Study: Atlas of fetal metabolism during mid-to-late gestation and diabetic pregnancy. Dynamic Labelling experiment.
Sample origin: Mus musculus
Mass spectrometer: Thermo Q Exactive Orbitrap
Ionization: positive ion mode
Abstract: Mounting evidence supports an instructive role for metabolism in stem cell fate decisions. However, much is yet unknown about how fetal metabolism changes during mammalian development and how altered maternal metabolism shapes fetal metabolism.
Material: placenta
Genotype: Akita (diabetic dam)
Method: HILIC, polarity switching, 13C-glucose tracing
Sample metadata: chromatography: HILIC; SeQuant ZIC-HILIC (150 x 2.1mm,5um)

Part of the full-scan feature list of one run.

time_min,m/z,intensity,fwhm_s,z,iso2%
3.59,328.0946,2.5e4,16,-,-
3.59,257.1125,1.2e4,27,-,-
3.59,164.0370,1.0e4,30,-,-
3.59,214.1429,9.4e3,40,-,-
3.59,232.1281,8.0e3,57,-,-
3.59,275.1088,7.6e3,30,-,-
3.59,258.1074,5.8e3,27,-,-
3.59,357.9876,5.2e3,46,-,-
3.59,117.0908,4.6e3,53,-,-
3.59,148.0599,4.3e3,17,-,-
3.59,212.1638,3.5e3,40,-,-
3.65,302.1583,8.1e3,40,-,-
3.65,139.0419,7.8e3,17,-,-
3.65,112.1185,7.6e3,43,-,-
3.65,283.1275,4.3e3,23,-,-
3.65,197.1276,3.9e3,26,-,-
3.70,319.1385,6.1e4,30,1,-
3.70,179.0478,4.6e4,20,-,-
3.70,162.0212,3.5e4,16,-,-
3.70,74.0604,1.6e4,96,-,-
3.70,150.1120,1.2e4,16,-,-
3.70,201.0297,8.7e3,13,-,-
3.70,330.0580,8.0e3,43,-,-
3.70,223.0113,6.3e3,20,-,-
3.70,121.0282,5.3e3,33,-,-
3.76,95.0857,8.2e4,40,-,-
3.76,192.1011,2.8e4,30,-,-
3.76,125.0819,1.4e4,13,-,-
3.76,433.3290,6.6e3,113,-,-
3.76,117.1020,6.5e3,86,-,-
3.76,156.0763,4.2e3,59,-,-
3.81,158.1097,7.6e4,16,-,-
3.81,190.0854,5.6e4,10,-,-
3.81,146.1170,4.0e4,30,-,-
3.81,158.0809,2.3e4,46,-,-
3.81,121.0777,2.0e4,23,-,-
3.81,206.1015,2.0e4,33,-,-
3.81,209.0679,2.0e4,20,-,-
3.81,228.0968,1.7e4,53,-,-
3.81,115.0631,1.7e4,20,-,-
3.81,141.1126,1.7e4,13,-,-
3.81,310.1381,1.6e4,50,-,-
3.81,144.0802,1.6e4,13,-,-
3.81,242.1569,1.5e4,53,-,-
3.81,186.0753,1.2e4,30,-,-
3.81,119.0683,1.2e4,10,-,-
3.81,253.1281,1.2e4,16,-,-
3.81,197.9801,1.1e4,13,-,-
3.81,362.0837,9.1e3,23,-,-
3.81,105.0699,8.8e3,20,-,-
3.81,114.0619,8.8e3,16,-,-
3.81,226.0677,8.7e3,23,-,-
3.81,251.0531,8.6e3,33,-,-
3.81,221.0912,8.5e3,30,-,-
3.81,188.0911,8.3e3,26,-,-
3.81,163.0415,8.2e3,16,-,-
3.81,116.1068,8.1e3,20,-,-
3.81,188.0534,7.7e3,20,-,-
3.81,335.1557,6.8e3,70,-,-
3.81,76.0397,6.7e3,33,-,-
3.81,153.1268,5.7e3,63,-,-
3.81,201.0863,5.7e3,30,-,-
3.81,234.9813,5.6e3,23,-,-
3.81,124.1118,5.5e3,53,-,-
3.81,103.9556,3.9e3,30,-,-
3.81,195.1122,3.7e3,23,-,-
3.87,161.0915,7.9e4,13,-,-
3.87,158.1224,6.6e4,30,-,-
3.87,187.1070,5.6e4,23,-,-
3.87,159.0645,2.9e4,37,-,-
3.87,183.0732,2.4e4,13,-,-
3.87,217.1172,2.2e4,27,-,-
3.87,218.1464,2.0e4,20,-,-
3.87,241.0783,1.9e4,27,-,-
3.87,181.0520,1.9e4,23,-,-
3.87,279.1578,1.5e4,136,-,-
3.87,417.1957,1.3e4,20,-,-
3.87,339.0992,1.1e4,40,-,-
3.87,227.1015,9.6e3,30,-,-
3.87,171.0619,9.4e3,13,-,-
3.87,227.1381,8.8e3,20,-,-
3.87,384.2190,8.4e3,117,-,-
3.87,250.1094,8.2e3,23,-,-
3.87,292.1012,7.4e3,27,-,-
3.87,147.0798,6.8e3,30,-,-
3.87,124.0867,6.7e3,53,-,-
3.87,122.0598,5.9e3,70,-,-
3.87,181.1215,5.8e3,70,-,-
3.87,191.1635,5.4e3,70,-,-
3.87,127.1227,5.0e3,60,-,-
3.87,152.0701,4.8e3,63,-,-
3.87,93.0701,4.6e3,50,-,-
3.92,219.0967,4.8e4,30,-,-
3.92,248.0630,3.8e4,23,-,-
3.92,158.1258,3.4e4,23,-,-
3.92,332.3295,2.5e4,33,1,-
3.92,136.0478,2.4e4,23,-,-
3.92,212.0736,1.6e4,27,-,-
3.92,219.1355,1.2e4,30,-,-
3.92,186.0866,8.5e3,20,-,-
3.92,81.0173,7.6e3,130,-,-
3.92,170.0919,7.1e3,20,-,-
3.92,329.0035,6.2e3,87,-,-
3.92,264.0369,6.2e3,13,-,-
3.92,197.1529,5.0e3,70,-,-
3.92,173.1359,4.5e3,70,-,-
3.92,370.2317,4.2e3,70,-,-
3.97,226.0812,6.9e4,27,-,-
3.97,113.0344,5.7e4,20,-,-
3.97,159.1141,4.5e4,27,-,-
3.97,255.1327,3.1e4,30,-,-
3.97,198.0865,2.8e4,27,-,-
3.97,189.0724,2.3e4,27,-,-
3.97,218.1489,2.1e4,26,-,-
3.97,324.1274,1.7e4,33,-,-
3.97,267.1326,1.4e4,20,-,-
3.97,320.0949,1.3e4,30,-,-
3.97,274.0909,1.3e4,30,-,-
3.97,173.0915,1.2e4,30,-,-
3.97,346.1088,8.3e3,16,-,-
3.97,213.0837,8.2e3,27,-,-
3.97,82.9452,3.7e3,16,-,-
4.03,229.1536,5.6e4,33,-,-
4.03,191.1018,4.0e4,27,-,-
4.03,158.1080,3.6e4,27,-,-
4.03,289.0393,3.3e4,20,-,-
4.03,311.0211,1.6e4,20,-,-
4.03,158.1058,1.3e4,27,-,-
4.03,277.1979,1.1e4,126,-,-
4.03,243.2055,1.0e4,23,-,-
4.03,269.0730,9.1e3,17,-,-
4.03,112.0758,8.4e3,80,-,-
4.03,115.0501,7.9e3,13,-,-
4.03,312.1097,6.6e3,13,-,-
4.03,112.1192,5.4e3,50,-,-
4.09,95.0857,7.5e4,39,-,-
4.09,172.0596,2.1e4,23,-,-
4.09,315.2263,1.9e4,23,-,-
4.09,296.1478,1.1e4,33,-,-
4.09,140.1064,1.1e4,40,-,-
4.09,261.2160,1.1e4,27,-,-
4.09,208.1170,8.7e3,17,-,-
4.09,228.1221,7.8e3,60,-,-
4.09,601.3314,5.5e3,20,-,-
4.15,148.0599,5.1e4,23,-,-
4.15,119.0350,5.0e4,20,-,-
4.15,181.0089,4.3e4,23,-,-
4.15,110.0348,3.5e4,20,-,-
4.15,200.0535,3.5e4,20,-,-
4.15,298.1132,3.4e4,26,-,-
4.15,141.0652,3.4e4,26,-,-
4.15,289.1743,2.7e4,33,-,-
4.15,213.1223,2.6e4,39,-,-
4.15,202.9908,2.3e4,20,-,-
4.15,192.0859,1.9e4,23,-,-
4.15,215.0936,1.3e4,86,-,-
4.15,143.1174,1.3e4,23,-,-
4.15,221.1122,1.3e4,27,-,-
4.15,353.1359,1.0e4,30,-,-
4.20,144.0652,8.5e4,20,-,-
4.20,136.0752,7.3e4,16,-,-
4.20,162.0683,6.8e4,17,-,-
4.20,162.0699,6.1e4,13,-,-
4.20,106.0499,4.0e4,20,-,-
4.20,189.0863,3.9e4,23,-,-
4.20,171.0759,3.8e4,17,-,-
4.20,212.0837,2.5e4,90,-,-
4.20,212.1048,2.4e4,86,-,-
4.20,148.0963,1.8e4,17,-,-
4.20,195.9950,1.7e4,23,-,-
4.20,99.0441,1.6e4,17,-,-
4.20,280.1376,1.6e4,17,-,-
4.20,246.1324,1.5e4,33,-,-
4.20,162.0653,1.5e4,17,-,-
4.20,246.0313,1.4e4,17,-,-
4.20,98.0601,1.1e4,30,-,-
4.20,127.0863,8.0e3,40,-,-
4.26,268.1391,4.6e4,16,-,-
4.26,231.0730,4.4e4,16,-,-
4.26,146.0593,4.1e4,19,-,-
4.26,160.0242,4.1e4,23,-,-
4.26,166.0467,4.0e4,16,-,-
4.26,163.0725,3.9e4,13,-,-
4.26,94.0653,2.8e4,16,-,-
4.26,180.1012,2.7e4,29,-,-
4.26,227.1128,2.5e4,33,-,-
4.26,120.0441,2.4e4,16,-,-
4.26,302.3037,2.3e4,20,-,-
4.26,163.0859,2.2e4,20,-,-
4.26,417.1253,1.9e4,17,-,-
4.26,253.0548,1.8e4,16,-,-
4.26,96.0890,1.4e4,136,-,-
4.26,139.1112,1.1e4,40,-,-
4.26,312.0027,1.1e4,17,-,-
4.26,88.0396,9.2e3,19,-,-
4.26,234.1325,8.4e3,36,-,-
4.31,300.2881,6.4e4,19,-,-
4.31,304.2984,3.2e4,23,-,-
4.31,129.0655,2.0e4,19,-,-
4.31,244.1104,1.6e4,16,-,-
